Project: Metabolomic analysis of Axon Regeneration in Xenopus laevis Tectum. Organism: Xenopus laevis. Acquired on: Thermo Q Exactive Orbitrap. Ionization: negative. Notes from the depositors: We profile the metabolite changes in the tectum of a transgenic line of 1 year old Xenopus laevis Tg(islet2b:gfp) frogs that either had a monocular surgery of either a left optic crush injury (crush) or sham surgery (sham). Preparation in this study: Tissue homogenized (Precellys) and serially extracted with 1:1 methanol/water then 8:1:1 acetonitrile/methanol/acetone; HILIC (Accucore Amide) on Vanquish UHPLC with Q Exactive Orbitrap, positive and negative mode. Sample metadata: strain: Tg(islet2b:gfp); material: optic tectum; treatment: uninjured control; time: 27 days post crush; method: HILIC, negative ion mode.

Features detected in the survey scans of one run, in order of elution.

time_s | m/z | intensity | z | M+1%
85 | 107.9927 | 3.6e4 | - | -
85 | 142.8957 | 2.9e4 | - | -
85 | 128.9585 | 2.4e4 | - | -
85 | 128.8771 | 6.9e3 | - | -
85 | 181.8602 | 6.1e3 | - | -
86 | 146.9378 | 5.0e4 | - | -
86 | 137.0082 | 3.4e4 | - | -
86 | 182.8961 | 2.4e4 | - | -
86 | 248.9606 | 2.4e4 | - | -
86 | 336.8592 | 2.0e4 | - | -
86 | 126.8800 | 1.3e4 | - | -
86 | 188.9326 | 1.1e4 | - | -
86 | 384.9360 | 7.2e3 | - | -
86 | 264.9347 | 6.8e3 | - | -
86 | 174.8643 | 6.5e3 | - | -
86 | 306.7726 | 6.0e3 | - | -
86 | 156.0557 | 6.0e3 | - | -
86 | 180.8116 | 5.6e3 | - | -
86 | 308.7697 | 5.5e3 | - | -
86 | 240.8553 | 5.4e3 | - | -
86 | 286.0895 | 4.8e3 | - | -
86 | 332.9225 | 4.8e3 | - | -
86 | 253.7727 | 4.4e3 | - | -
86 | 224.9087 | 4.1e3 | - | -
86 | 168.8748 | 3.7e3 | - | -
86 | 376.8129 | 3.3e3 | - | -
86 | 482.7895 | 3.2e3 | - | -
86 | 520.9110 | 3.1e3 | - | -
86 | 343.8205 | 3.0e3 | - | -
86 | 279.0561 | 2.7e3 | - | -
86 | 144.9424 | 2.7e3 | - | -
86 | 188.8942 | 2.3e3 | - | -
86 | 145.9488 | 2.2e3 | - | -
89 | 185.8651 | 3.9e4 | - | -
89 | 159.8686 | 3.2e4 | - | -
89 | 241.8990 | 2.3e4 | - | -
89 | 197.8894 | 2.2e4 | - | -
89 | 207.9183 | 1.9e4 | - | -
89 | 159.8779 | 1.7e4 | - | -
89 | 212.8843 | 1.3e4 | - | -
89 | 258.9161 | 1.2e4 | - | -
89 | 143.8642 | 1.2e4 | - | -
89 | 249.0994 | 1.2e4 | - | -
89 | 161.8750 | 1.2e4 | - | -
89 | 186.8971 | 1.2e4 | - | -
89 | 172.0910 | 1.1e4 | - | -
89 | 226.8015 | 9.2e3 | - | -
89 | 408.1793 | 8.2e3 | - | -
89 | 199.8865 | 7.5e3 | - | -
89 | 328.8270 | 6.4e3 | - | -
89 | 236.0807 | 6.0e3 | - | -
89 | 265.8775 | 5.9e3 | - | -
89 | 122.8931 | 5.0e3 | - | -
89 | 243.8994 | 4.9e3 | - | -
89 | 167.0047 | 4.3e3 | - | -
89 | 197.9628 | 3.8e3 | - | -
89 | 168.8863 | 3.6e3 | - | -
89 | 237.0878 | 3.2e3 | - | -
89 | 183.8477 | 3.1e3 | - | -
89 | 228.7986 | 3.1e3 | - | -
89 | 162.8653 | 3.0e3 | - | -
89 | 182.8995 | 2.8e3 | - | -
89 | 346.1871 | 2.7e3 | - | -
89 | 121.0103 | 2.6e3 | - | -
89 | 432.0969 | 2.5e3 | - | -
89 | 71.5204 | 2.4e3 | - | -
89 | 104.9527 | 2.3e3 | - | -
89 | 125.8719 | 2.1e3 | - | -
89 | 275.9062 | 2.0e3 | - | -
89 | 183.9197 | 2.0e3 | - | -
89 | 110.9746 | 2.0e3 | - | -
89 | 267.8745 | 2.0e3 | - | -
90 | 164.0041 | 6.2e4 | - | -
90 | 186.1031 | 4.0e4 | - | -
90 | 138.0046 | 3.4e4 | - | -
90 | 194.9882 | 1.9e4 | - | -
90 | 225.7906 | 2.1e3 | - | -
91 | 193.8151 | 4.8e4 | - | -
91 | 789.4392 | 3.5e3 | - | -
92 | 107.9927 | 2.8e4 | - | -
92 | 93.0067 | 2.0e4 | - | -
94 | 207.8364 | 5.8e4 | - | -
94 | 236.0870 | 5.3e4 | 1 | 5
94 | 205.8393 | 5.2e4 | - | -
94 | 191.8546 | 4.6e4 | - | -
94 | 185.8652 | 2.8e4 | - | -
94 | 220.8140 | 2.0e4 | - | -
94 | 166.8325 | 1.9e4 | - | -
94 | 209.8335 | 1.7e4 | - | -
94 | 218.8169 | 1.7e4 | - | -
94 | 159.8779 | 1.4e4 | - | -
94 | 188.8610 | 1.3e4 | - | -
94 | 163.8388 | 1.2e4 | - | -
94 | 135.0038 | 1.2e4 | - | -
94 | 98.9056 | 1.0e4 | - | -
94 | 212.8844 | 9.1e3 | - | -
94 | 379.2086 | 6.9e3 | - | -
94 | 243.7553 | 6.9e3 | - | -
94 | 215.8682 | 5.5e3 | - | -
94 | 222.8111 | 5.0e3 | - | -
94 | 203.8441 | 4.4e3 | - | -
94 | 275.8243 | 4.1e3 | - | -
94 | 189.8647 | 3.8e3 | - | -
94 | 136.8646 | 3.5e3 | - | -
94 | 87.7123 | 3.5e3 | - | -
94 | 153.8992 | 3.4e3 | - | -
94 | 157.8623 | 2.6e3 | - | -
94 | 145.9409 | 2.2e3 | - | -
94 | 468.0779 | 2.0e3 | - | -
95 | 191.0000 | 4.3e4 | 1 | 8
95 | 158.8459 | 3.5e4 | - | -
95 | 142.8957 | 3.3e4 | - | -
95 | 138.0046 | 3.3e4 | - | -
95 | 258.9849 | 1.5e4 | - | -
95 | 190.0036 | 1.3e4 | - | -
95 | 238.8582 | 6.8e3 | - | -
95 | 180.8780 | 6.3e3 | - | -
95 | 181.8602 | 5.0e3 | - | -
95 | 288.0822 | 2.2e3 | - | -
95 | 230.9860 | 2.1e3 | - | -
95 | 220.0994 | 2.0e3 | - | -
96 | 68.9944 | 5.6e4 | - | -
96 | 186.0014 | 4.1e4 | - | -
96 | 137.0082 | 3.7e4 | - | -
96 | 224.8034 | 2.6e4 | - | -
96 | 257.8194 | 2.6e4 | - | -
96 | 222.8296 | 2.5e4 | - | -
96 | 255.8223 | 2.4e4 | - | -
96 | 224.8267 | 2.4e4 | - | -
96 | 141.8672 | 1.6e4 | - | -
96 | 172.0911 | 1.6e4 | - | -
96 | 129.9748 | 1.5e4 | - | -
96 | 263.1152 | 1.3e4 | - | -
96 | 114.0163 | 1.3e4 | - | -
96 | 196.9466 | 9.2e3 | - | -
96 | 241.7579 | 9.2e3 | - | -
96 | 226.8238 | 9.0e3 | - | -
96 | 179.9022 | 8.0e3 | - | -
96 | 206.1126 | 7.6e3 | - | -
96 | 288.0882 | 6.8e3 | - | -
96 | 239.7603 | 6.7e3 | - | -
96 | 286.0894 | 5.5e3 | - | -
96 | 162.8653 | 5.0e3 | - | -
96 | 384.1611 | 4.5e3 | - | -
96 | 170.9436 | 4.2e3 | - | -
96 | 131.0352 | 3.5e3 | - | -
96 | 468.8973 | 3.4e3 | - | -
96 | 265.8511 | 3.2e3 | - | -
96 | 112.9727 | 2.9e3 | - | -
96 | 124.9540 | 2.9e3 | - | -
96 | 400.9098 | 2.8e3 | - | -
96 | 245.9473 | 2.8e3 | - | -
96 | 179.8399 | 2.6e3 | - | -
96 | 303.9137 | 2.4e3 | - | -
96 | 159.8593 | 2.4e3 | - | -
96 | 172.0640 | 2.4e3 | - | -
96 | 379.1087 | 2.3e3 | - | -
96 | 308.9983 | 2.2e3 | - | -
96 | 94.0035 | 2.1e3 | - | -
99 | 144.9909 | 2.4e4 | - | -
99 | 131.0353 | 3.5e3 | - | -
99 | 179.8413 | 2.6e3 | - | -
99 | 345.9827 | 2.1e3 | - | -
100 | 128.9586 | 3.3e4 | - | -
100 | 158.8459 | 3.1e4 | - | -
100 | 248.9606 | 3.0e4 | - | -
100 | 172.0834 | 1.5e4 | - | -
100 | 316.9482 | 1.3e4 | - | -
100 | 87.7152 | 4.3e3 | - | -
100 | 171.8704 | 3.3e3 | - | -
100 | 789.4152 | 2.5e3 | - | -
100 | 438.2437 | 2.3e3 | - | -
100 | 423.2331 | 2.2e3 | - | -
103 | 160.8670 | 8.9e3 | - | -
103 | 233.8274 | 7.6e3 | - | -
103 | 231.8292 | 7.4e3 | - | -
103 | 228.8295 | 2.2e3 | - | -
104 | 170.8701 | 6.2e4 | - | -
104 | 146.9377 | 6.0e4 | - | -
104 | 186.1031 | 5.3e4 | - | -
104 | 191.0000 | 4.6e4 | - | -
104 | 180.9725 | 4.6e4 | - | -
104 | 172.8672 | 4.4e4 | - | -
104 | 312.7315 | 4.1e4 | 1 | 13
104 | 142.8957 | 4.1e4 | - | -
104 | 137.0082 | 4.0e4 | - | -
104 | 159.8686 | 3.6e4 | - | -
104 | 128.9586 | 3.4e4 | - | -
104 | 178.8149 | 3.0e4 | - | -
104 | 135.9700 | 3.0e4 | - | -
104 | 173.0844 | 2.8e4 | - | -
104 | 244.8069 | 2.7e4 | - | -
104 | 336.8591 | 2.7e4 | - | -
104 | 246.8052 | 2.6e4 | - | -
104 | 182.8962 | 2.5e4 | - | -
104 | 310.7336 | 2.4e4 | - | -
104 | 235.9260 | 2.4e4 | - | -
104 | 176.8167 | 2.4e4 | - | -
104 | 197.8893 | 1.8e4 | - | -
104 | 136.9089 | 1.8e4 | - | -
104 | 258.9161 | 1.7e4 | - | -
104 | 230.7662 | 1.6e4 | - | -
104 | 326.8302 | 1.6e4 | - | -
104 | 126.8800 | 1.6e4 | - | -
104 | 232.7638 | 1.5e4 | - | -
104 | 188.9326 | 1.5e4 | - | -
104 | 129.9748 | 1.3e4 | - | -
104 | 172.0840 | 1.3e4 | - | -
104 | 267.7484 | 1.1e4 | - | -
104 | 156.0557 | 1.1e4 | - | -
104 | 229.7909 | 1.1e4 | - | -
104 | 98.9056 | 1.1e4 | - | -
104 | 234.7615 | 1.1e4 | - | -
104 | 264.9346 | 1.0e4 | - | -
104 | 159.8779 | 9.9e3 | - | -
104 | 248.8026 | 9.4e3 | - | -
104 | 269.7464 | 8.8e3 | - | -
104 | 128.8771 | 8.5e3 | - | -
104 | 316.8013 | 7.9e3 | - | -
104 | 258.0467 | 7.6e3 | - | -
104 | 212.8343 | 7.2e3 | - | -
104 | 174.8642 | 7.1e3 | - | -
104 | 498.7844 | 6.9e3 | - | -
104 | 248.8872 | 6.7e3 | - | -
104 | 179.8633 | 6.6e3 | - | -
104 | 308.9644 | 6.3e3 | - | -
104 | 191.9284 | 6.3e3 | - | -
104 | 181.8603 | 6.3e3 | - | -
104 | 160.8685 | 5.6e3 | - | -
104 | 318.7984 | 5.6e3 | - | -
104 | 225.8971 | 5.5e3 | - | -
104 | 236.7588 | 5.5e3 | - | -
104 | 386.8417 | 5.3e3 | - | -
104 | 194.9238 | 5.1e3 | - | -
104 | 178.9036 | 5.0e3 | - | -
104 | 143.8642 | 5.0e3 | - | -
104 | 144.9424 | 4.9e3 | - | -
104 | 241.8990 | 4.8e3 | - | -
104 | 306.7725 | 4.8e3 | - | -
104 | 328.8269 | 4.3e3 | - | -
104 | 338.8594 | 3.6e3 | - | -
104 | 318.7246 | 3.3e3 | - | -
104 | 268.7964 | 3.2e3 | - | -
104 | 334.8639 | 3.1e3 | - | -
104 | 113.0016 | 3.1e3 | - | -
104 | 352.8540 | 2.8e3 | - | -
104 | 257.7683 | 2.7e3 | - | -
104 | 271.7439 | 2.7e3 | - | -
104 | 250.8004 | 2.0e3 | - | -
105 | 194.9881 | 2.0e4 | - | -
105 | 255.8223 | 1.5e4 | - | -
105 | 141.8672 | 8.5e3 | - | -
105 | 306.9668 | 5.1e3 | - | -
105 | 219.0903 | 4.4e3 | - | -
105 | 325.8335 | 3.1e3 | - | -
105 | 121.0103 | 2.9e3 | - | -
105 | 181.8994 | 2.9e3 | - | -
105 | 91.8758 | 2.2e3 | - | -
105 | 296.9978 | 2.0e3 | - | -
107 | 159.8680 | 1.6e4 | - | -
108 | 138.8592 | 5.5e4 | - | -
110 | 107.9927 | 2.4e4 | - | -
110 | 82.9701 | 2.5e3 | - | -
110 | 112.9894 | 2.5e3 | - | -
112 | 196.8109 | 1.4e4 | - | -
112 | 189.8912 | 2.1e3 | - | -
112 | 789.4463 | 2.0e3 | - | -
113 | 167.8360 | 2.5e4 | - | -
113 | 139.8961 | 8.4e3 | - | -
114 | 82.9707 | 5.2e4 | - | -
114 | 177.8649 | 3.6e4 | - | -
114 | 144.9909 | 2.7e4 | 1 | 5
114 | 194.9882 | 2.6e4 | - | -
114 | 107.9927 | 2.5e4 | - | -
114 | 98.9056 | 1.2e4 | - | -
114 | 196.8521 | 5.0e3 | - | -
114 | 241.7907 | 2.7e3 | - | -
115 | 138.0047 | 4.0e4 | - | -
115 | 196.8110 | 3.2e4 | - | -
115 | 224.8035 | 2.7e4 | - | -
115 | 135.9700 | 2.7e4 | - | -
115 | 182.8962 | 2.1e4 | - | -
115 | 144.8940 | 2.0e4 | - | -
115 | 163.8388 | 1.8e4 | - | -
115 | 185.8653 | 1.8e4 | - | -
115 | 172.0911 | 1.6e4 | - | -
115 | 82.9529 | 1.6e4 | - | -
115 | 132.8694 | 1.5e4 | - | -
115 | 128.8771 | 1.1e4 | - | -
115 | 263.1154 | 1.0e4 | - | -
115 | 222.8297 | 9.7e3 | - | -
115 | 224.8267 | 9.3e3 | - | -
115 | 197.8121 | 9.3e3 | - | -
115 | 102.9557 | 8.5e3 | - | -
115 | 188.8610 | 8.3e3 | - | -
115 | 181.8603 | 7.7e3 | - | -
115 | 141.8672 | 7.4e3 | - | -
115 | 161.8751 | 6.8e3 | - | -
115 | 114.0164 | 5.9e3 | - | -
115 | 336.8594 | 5.5e3 | - | -
115 | 110.9327 | 4.9e3 | - | -
115 | 273.8276 | 3.9e3 | - | -
115 | 156.8722 | 3.8e3 | - | -
115 | 468.0782 | 3.6e3 | - | -
115 | 167.9003 | 3.5e3 | - | -
115 | 179.8413 | 3.4e3 | - | -
115 | 87.7124 | 2.5e3 | - | -
115 | 165.0074 | 2.4e3 | - | -
115 | 150.0023 | 2.0e3 | - | -
116 | 195.8156 | 3.1e3 | - | -
116 | 149.0099 | 2.3e3 | - | -
116 | 223.0022 | 2.0e3 | - | -
117 | 199.8093 | 3.6e3 | - | -
118 | 137.0083 | 5.6e4 | - | -
118 | 128.9586 | 5.0e4 | - | -
118 | 248.9607 | 3.6e4 | - | -
118 | 135.9701 | 3.3e4 | - | -
118 | 191.8547 | 3.2e4 | - | -
118 | 146.9378 | 3.0e4 | - | -
118 | 172.0836 | 2.0e4 | - | -
118 | 316.9484 | 1.9e4 | - | -
118 | 189.9311 | 1.7e4 | - | -
118 | 129.9749 | 1.7e4 | - | -
118 | 126.8800 | 1.6e4 | - | -
118 | 196.9467 | 1.6e4 | - | -
118 | 136.9089 | 1.5e4 | - | -
118 | 156.0559 | 1.3e4 | - | -
118 | 159.8780 | 1.2e4 | - | -
118 | 197.8027 | 1.1e4 | - | -
118 | 152.9247 | 1.1e4 | - | -
118 | 264.9349 | 9.7e3 | - | -
118 | 238.8583 | 7.9e3 | - | -
118 | 179.9023 | 7.8e3 | - | -
118 | 332.9224 | 7.7e3 | - | -
118 | 119.9460 | 7.3e3 | - | -
118 | 288.0884 | 7.2e3 | - | -
118 | 143.8643 | 6.5e3 | - | -
118 | 384.9358 | 6.3e3 | - | -
118 | 353.0763 | 6.2e3 | - | -
118 | 161.8492 | 5.7e3 | - | -
118 | 203.8441 | 5.6e3 | - | -
118 | 87.7138 | 4.5e3 | - | -
118 | 297.1533 | 4.1e3 | - | -
118 | 197.8010 | 4.0e3 | - | -
118 | 255.7709 | 4.0e3 | - | -
118 | 172.0639 | 3.9e3 | - | -
118 | 157.8624 | 3.4e3 | - | -
118 | 182.8995 | 3.0e3 | - | -
118 | 162.8347 | 2.9e3 | - | -
118 | 326.1881 | 2.6e3 | - | -
118 | 237.0889 | 2.6e3 | - | -
118 | 172.9407 | 2.5e3 | - | -
118 | 161.8840 | 2.4e3 | - | -
118 | 224.9990 | 2.0e3 | - | -
118 | 112.9921 | 1.9e3 | - | -
119 | 113.9878 | 6.1e4 | - | -
119 | 262.9762 | 1.5e4 | - | -
119 | 237.7954 | 4.7e3 | - | -
119 | 189.8919 | 3.4e3 | - | -
119 | 235.8248 | 2.2e3 | - | -
120 | 179.8618 | 1.8e4 | - | -
120 | 210.8837 | 1.1e4 | - | -
120 | 91.0042 | 1.0e4 | - | -
120 | 181.8603 | 9.8e3 | - | -
120 | 169.8345 | 6.1e3 | - | -
120 | 141.8931 | 2.9e3 | - | -
120 | 387.0266 | 2.5e3 | - | -
120 | 270.7938 | 2.4e3 | - | -
121 | 512.2959 | 2.3e3 | - | -
122 | 172.0834 | 3.0e4 | - | -
122 | 286.0722 | 4.1e3 | - | -
122 | 112.9524 | 3.1e3 | - | -
122 | 190.8425 | 2.4e3 | - | -
122 | 87.7187 | 2.4e3 | - | -
122 | 255.8818 | 2.3e3 | - | -
123 | 194.8552 | 5.1e3 | - | -
123 | 317.7321 | 2.0e3 | - | -
124 | 210.9003 | 2.6e3 | - | -
125 | 196.8109 | 3.0e4 | - | -
125 | 167.8360 | 2.5e4 | - | -
125 | 294.9825 | 2.0e4 | - | -
125 | 158.8701 | 1.7e4 | - | -
125 | 180.8780 | 1.5e4 | - | -
125 | 137.0081 | 1.1e4 | - | -
125 | 269.7464 | 9.3e3 | - | -
125 | 200.8714 | 7.5e3 | - | -
125 | 257.0531 | 7.3e3 | - | -
125 | 254.0124 | 5.9e3 | - | -
125 | 220.1001 | 5.8e3 | - | -
125 | 286.0895 | 5.6e3 | - | -
125 | 87.7153 | 5.4e3 | - | -
125 | 395.1763 | 4.8e3 | - | -
125 | 159.8860 | 4.8e3 | - | -
125 | 789.4187 | 4.7e3 | - | -
125 | 428.1223 | 4.7e3 | - | -
125 | 172.0801 | 4.4e3 | - | -
125 | 212.8813 | 4.4e3 | - | -
125 | 245.8530 | 3.7e3 | - | -
125 | 134.8228 | 3.1e3 | - | -
125 | 172.0735 | 2.7e3 | - | -
